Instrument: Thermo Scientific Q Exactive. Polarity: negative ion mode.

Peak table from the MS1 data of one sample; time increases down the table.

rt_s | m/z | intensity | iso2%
161 | 128.045 | 3.3e4 | -
161 | 140.994 | 1.8e5 | -
161 | 268.801 | 8.3e4 | -
161 | 139.998 | 8.0e4 | -
161 | 189.861 | 6.9e4 | -
161 | 270.798 | 5.1e4 | -
161 | 144.992 | 3.8e4 | -
161 | 211.036 | 3.5e4 | -
162 | 140.963 | 2.5e5 | -
162 | 141.070 | 2.4e5 | -
162 | 185.118 | 9.0e4 | -
162 | 203.023 | 6.4e4 | -
162 | 136.040 | 6.2e4 | -
162 | 197.718 | 6.1e4 | -
162 | 266.804 | 5.6e4 | -
162 | 193.013 | 4.6e4 | -
163 | 121.944 | 1.1e5 | -
163 | 142.991 | 6.5e4 | -
163 | 199.134 | 5.6e4 | -
163 | 583.203 | 4.2e4 | -
163 | 189.858 | 4.1e4 | -
163 | 179.842 | 4.0e4 | -
163 | 220.032 | 3.3e4 | -
163 | 187.107 | 3.1e4 | -
163 | 118.005 | 3.1e4 | -
163 | 91.030 | 2.8e4 | -
164 | 187.861 | 6.4e4 | -
164 | 165.837 | 5.7e4 | -
164 | 141.868 | 3.4e4 | -
164 | 140.964 | 2.8e5 | -
165 | 114.031 | 5.9e4 | -
165 | 177.040 | 2.9e4 | -
165 | 179.038 | 1.2e5 | -
165 | 97.004 | 3.2e4 | -
165 | 112.015 | 2.9e4 | -
167 | 582.199 | 1.2e5 | -
168 | 136.862 | 1.3e5 | -
168 | 113.989 | 2.9e4 | -
168 | 141.070 | 3.0e5 | -
168 | 127.897 | 2.7e5 | -
169 | 138.860 | 8.2e4 | -
169 | 222.937 | 3.4e4 | -
170 | 89.051 | 9.2e4 | -
170 | 157.871 | 5.5e4 | -
170 | 314.946 | 4.2e4 | -
170 | 124.984 | 3.4e4 | -
170 | 187.042 | 3.2e4 | -
170 | 140.963 | 2.9e5 | -
170 | 115.021 | 5.5e4 | -
170 | 162.042 | 4.6e4 | -
171 | 157.872 | 8.9e4 | -
171 | 171.027 | 3.0e4 | -
171 | 176.002 | 2.9e4 | -
172 | 155.874 | 2.8e5 | -
172 | 133.031 | 7.0e4 | -
172 | 72.993 | 5.8e4 | -
172 | 100.004 | 5.3e4 | -
172 | 159.869 | 4.0e4 | -
172 | 143.991 | 1.1e5 | -
172 | 174.992 | 7.2e4 | -
172 | 168.013 | 2.9e4 | -
173 | 180.923 | 1.5e5 | -
173 | 305.023 | 5.5e4 | -
173 | 89.052 | 5.1e4 | -
173 | 137.991 | 4.4e4 | -
174 | 138.988 | 1.7e5 | -
174 | 165.038 | 1.3e5 | -
174 | 164.984 | 4.3e4 | -
174 | 103.025 | 4.5e4 | -
175 | 127.001 | 1.9e5 | -
175 | 160.935 | 1.4e5 | -
175 | 164.042 | 6.3e4 | -
175 | 182.922 | 4.7e4 | -
175 | 232.975 | 3.2e4 | -
175 | 218.006 | 7.0e4 | -
175 | 299.006 | 4.5e4 | -
175 | 361.187 | 2.8e4 | -
176 | 140.964 | 2.9e5 | -
176 | 231.124 | 2.9e4 | -
177 | 141.071 | 2.4e5 | -
177 | 143.021 | 2.1e5 | -
177 | 164.140 | 1.2e5 | -
177 | 183.102 | 9.4e4 | -
177 | 219.077 | 8.5e4 | -
177 | 159.939 | 5.8e4 | -
177 | 83.050 | 4.6e4 | -
177 | 260.122 | 2.9e4 | -
177 | 186.104 | 2.3e5 | -
177 | 244.100 | 2.1e5 | -
177 | 236.005 | 9.5e4 | -
177 | 222.030 | 8.2e4 | -
177 | 181.009 | 6.3e4 | -
177 | 249.049 | 5.7e4 | -
177 | 202.026 | 5.5e4 | -
177 | 110.025 | 5.4e4 | -
177 | 158.061 | 4.8e4 | -
177 | 96.009 | 2.8e4 | -
177 | 269.249 | 2.8e4 | -
178 | 134.866 | 3.2e5 | -
178 | 146.082 | 2.0e5 | -
178 | 88.040 | 1.8e5 | -
178 | 179.038 | 1.3e5 | -
178 | 116.051 | 1.2e5 | -
178 | 437.214 | 5.9e4 | -
178 | 133.051 | 5.5e4 | -
178 | 216.088 | 5.2e4 | -
178 | 118.066 | 4.9e4 | -
178 | 219.101 | 4.7e4 | -
178 | 322.077 | 4.6e4 | -
178 | 307.095 | 3.6e4 | -
178 | 176.984 | 3.0e4 | -
178 | 177.077 | 1.2e5 | -
178 | 285.086 | 1.1e5 | -
178 | 158.939 | 1.0e5 | -
178 | 300.106 | 8.7e4 | -
178 | 328.078 | 7.1e4 | -
178 | 165.069 | 6.1e4 | -
178 | 204.064 | 2.9e4 | -
179 | 175.025 | 2.2e5 | -
179 | 162.056 | 1.8e5 | -
179 | 253.031 | 1.1e5 | -
179 | 165.056 | 8.0e4 | -
179 | 243.010 | 6.8e4 | -
179 | 158.989 | 5.0e4 | -
179 | 283.972 | 4.7e4 | -
179 | 216.041 | 4.0e4 | -
179 | 213.113 | 3.0e4 | -
179 | 120.038 | 3.0e4 | -
179 | 168.030 | 3.0e4 | -
179 | 186.077 | 2.8e4 | -
180 | 234.976 | 7.3e4 | -
180 | 255.981 | 3.8e4 | -
180 | 191.092 | 3.4e4 | -
180 | 122.033 | 2.7e5 | -
180 | 144.045 | 1.3e5 | -
180 | 169.087 | 1.2e5 | -
180 | 204.971 | 6.0e4 | -
180 | 127.997 | 5.4e4 | -
180 | 148.906 | 5.3e4 | -
180 | 120.987 | 4.4e4 | -
180 | 229.144 | 3.4e4 | -
180 | 98.949 | 2.9e4 | -
180 | 363.203 | 2.8e4 | -
181 | 151.026 | 3.0e5 | -
181 | 246.981 | 8.1e4 | -
181 | 190.036 | 6.5e4 | -
181 | 286.974 | 3.2e4 | -
181 | 270.942 | 2.8e4 | -
181 | 101.981 | 2.7e4 | -
181 | 328.984 | 2.7e4 | -
181 | 263.012 | 3.7e4 | -
181 | 214.022 | 3.3e4 | -
182 | 295.050 | 5.1e4 | -
182 | 341.076 | 4.4e4 | -
182 | 401.097 | 3.4e4 | -
183 | 153.092 | 3.1e4 | -
183 | 79.957 | 1.9e5 | -
183 | 103.957 | 3.7e4 | -
184 | 143.915 | 6.4e4 | -
184 | 255.197 | 3.1e4 | -
185 | 208.985 | 2.9e5 | -
185 | 322.069 | 1.3e5 | -
185 | 123.989 | 3.2e4 | -
185 | 269.964 | 3.0e4 | -
185 | 139.020 | 3.0e4 | -
185 | 311.975 | 2.8e4 | -
186 | 130.135 | 3.2e5 | -
186 | 79.957 | 3.0e5 | -
186 | 124.051 | 2.4e5 | -
186 | 215.104 | 5.4e4 | -
186 | 121.072 | 4.3e4 | -
186 | 180.981 | 3.9e4 | -
186 | 163.076 | 3.2e4 | -
186 | 254.015 | 2.1e5 | -
186 | 125.036 | 4.1e4 | -
186 | 288.013 | 3.1e4 | -
186 | 201.088 | 3.0e4 | -
187 | 130.039 | 3.0e5 | -
187 | 123.963 | 1.8e5 | -
187 | 227.129 | 3.6e4 | -
187 | 116.035 | 3.1e5 | -
187 | 74.024 | 1.2e5 | -
187 | 237.208 | 9.7e4 | -
188 | 102.020 | 1.2e5 | -
188 | 131.084 | 1.0e5 | -
188 | 181.029 | 9.5e4 | -
188 | 238.091 | 6.0e4 | -
188 | 83.001 | 5.6e4 | -
188 | 215.129 | 4.4e4 | -
188 | 126.020 | 4.3e4 | -
188 | 120.987 | 3.6e4 | -
188 | 145.062 | 5.6e4 | -
188 | 299.092 | 4.9e4 | -
188 | 127.052 | 4.8e4 | -
188 | 132.030 | 4.7e4 | -
188 | 157.025 | 4.1e4 | -
188 | 108.029 | 3.6e4 | -
188 | 313.086 | 3.3e4 | -
189 | 171.066 | 2.8e5 | -
189 | 384.088 | 2.0e5 | -
